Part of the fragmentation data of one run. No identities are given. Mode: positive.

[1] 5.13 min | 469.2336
strong (>30%): 109.0992 324.2099 371.2596 465.2574 466.2498 467.2132 467.2736 467.3092 469.2309
medium (5-30%): 450.2931

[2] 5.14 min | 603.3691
strong (>30%): 603.3691
medium (5-30%): 164.0405 300.1369 585.3177 600.2963 601.3583
weak (<5%): 85.0291 258.1387 273.1865 327.2172

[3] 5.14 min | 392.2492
strong (>30%): 355.2643 373.2746 374.2388 392.2488
medium (5-30%): 122.0274 235.2079 253.2168 356.2649 375.2288 390.2751

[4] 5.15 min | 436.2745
strong (>30%): 295.2256 434.2670 436.2724
medium (5-30%): 122.0267 138.0230 277.2267 296.2307 313.2265 418.2681 419.2478

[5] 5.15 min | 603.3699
strong (>30%): 603.3669
medium (5-30%): 164.0392 257.1462 601.3527
weak (<5%): 132.1030 149.0987 155.1079 199.1551 600.3271 600.3901

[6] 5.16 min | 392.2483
strong (>30%): 355.2670 373.2758 392.2490
medium (5-30%): 217.1981 235.2069 253.2172 269.2141 374.2409 374.2796 390.2319

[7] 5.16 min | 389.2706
strong (>30%): 122.0294 189.1138 235.2056 353.2489 355.2673 371.2617 373.2745 374.2376 387.2924 389.2675

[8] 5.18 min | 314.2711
strong (>30%): 142.1611 172.1355 314.2723
medium (5-30%): 83.0862 143.1640 154.1227 155.1265 277.2193 312.2545 312.3016

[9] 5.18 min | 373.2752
strong (>30%): 159.1180 189.1165 353.2455 355.2652 356.2662 373.2739
medium (5-30%): 119.0895 133.1044 145.1012 371.2597

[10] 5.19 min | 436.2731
strong (>30%): 295.2250 418.2613 436.2753
medium (5-30%): 173.1294 193.1696 319.2295 331.2274 400.2711 434.2489 434.2924

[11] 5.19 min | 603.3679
strong (>30%): 603.3679
medium (5-30%): 135.0806 137.0927 142.0318 144.1048 155.1105 173.1184 410.2325 600.3203 601.3373

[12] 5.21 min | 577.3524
strong (>30%): 575.3378 577.3506
medium (5-30%): 126.0241 130.0508 162.0237 309.2071 321.2502 353.2425 558.3165 574.3307

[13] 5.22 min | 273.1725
strong (>30%): 81.0691 181.1253 227.1286 255.1631
medium (5-30%): 111.0452 131.0874 191.1097 209.1217 242.1360 257.1817

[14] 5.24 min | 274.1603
strong (>30%): 163.1135 181.1237 191.1099 215.1235 227.1300 255.1660
medium (5-30%): 195.1378 209.1214 224.1274 256.1639

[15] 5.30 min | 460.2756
strong (>30%): 193.1246 239.1674 321.2439 444.2812 458.2753 458.3438 460.2697
medium (5-30%): 99.0814 201.1476 339.2511

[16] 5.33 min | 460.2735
strong (>30%): 193.1247 201.1482 239.1645 298.2380 321.2458 335.1945 442.2633 444.2774 458.3517 460.2698

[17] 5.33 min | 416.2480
strong (>30%): 122.0306 228.1981 230.1229 244.1386 414.2431 414.3183 416.2482
medium (5-30%): 196.1194 279.2345 400.2523

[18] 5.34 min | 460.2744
strong (>30%): 239.1653 321.2464 339.2571 444.2753 460.2774
medium (5-30%): 193.1228 201.1496 423.2298 442.2674 458.3479

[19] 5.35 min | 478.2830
strong (>30%): 99.0802 155.1086 201.1486 239.1668 293.2238 321.2448 460.2708 476.2863 478.2811
medium (5-30%): 221.1599

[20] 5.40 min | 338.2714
strong (>30%): 292.2287 338.2709
medium (5-30%): 318.2448 336.2542
weak (<5%): 138.1277 199.1514 272.2143 274.2197 290.1971 293.2307

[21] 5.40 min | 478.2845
strong (>30%): 155.1077 193.1264 201.1481 239.1645 321.2433 460.2803 461.2729 475.2912 476.2827 478.2851

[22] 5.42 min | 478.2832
strong (>30%): 99.0818 155.1085 162.0265 201.1519 239.1646 291.2005 321.2467 460.2732 476.2970 478.2817

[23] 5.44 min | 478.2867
strong (>30%): 162.0255 179.0495 201.1523 293.2183 294.2186 458.2954 459.2922 460.2788 475.3067 476.2997

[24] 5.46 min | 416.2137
strong (>30%): 336.2552
medium (5-30%): 122.0292 242.2113 290.2148 293.2068 308.2236 337.2641 414.2396 414.3189 416.2175

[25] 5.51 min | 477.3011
strong (>30%): 162.0239 477.3047
medium (5-30%): 133.1006 179.0496 263.2379 442.2617 457.2706 459.2861 460.2779 475.2874

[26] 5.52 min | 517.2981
strong (>30%): 517.2952
medium (5-30%): 119.0881 149.0977 173.1200 321.2459 477.1845 495.2068 499.2930 514.2783 515.3126

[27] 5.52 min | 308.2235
strong (>30%): 97.0656 290.2148 308.2256
medium (5-30%): 83.0835 95.0878 137.1388 147.0840 159.0703 275.1928 293.2130

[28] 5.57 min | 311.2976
strong (>30%): 247.2394 275.2037 295.2310 311.2956
medium (5-30%): 83.0857 97.0696 123.1157 265.2596 277.2118 293.2113

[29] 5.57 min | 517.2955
strong (>30%): 517.2967
medium (5-30%): 161.1309 188.1328 240.1074 275.2050 321.2394 477.1859 497.2722 499.2970 515.2953

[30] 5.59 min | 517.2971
strong (>30%): 517.2980
medium (5-30%): 147.1179 275.1951 321.2425 323.2311 495.1945 499.2856 501.3162 515.2749 515.3202

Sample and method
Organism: Mus musculus
MS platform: maXis
Preparation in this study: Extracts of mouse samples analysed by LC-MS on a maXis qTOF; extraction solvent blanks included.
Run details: genotype: Cd8a knockout; model: MUP-uPA
Data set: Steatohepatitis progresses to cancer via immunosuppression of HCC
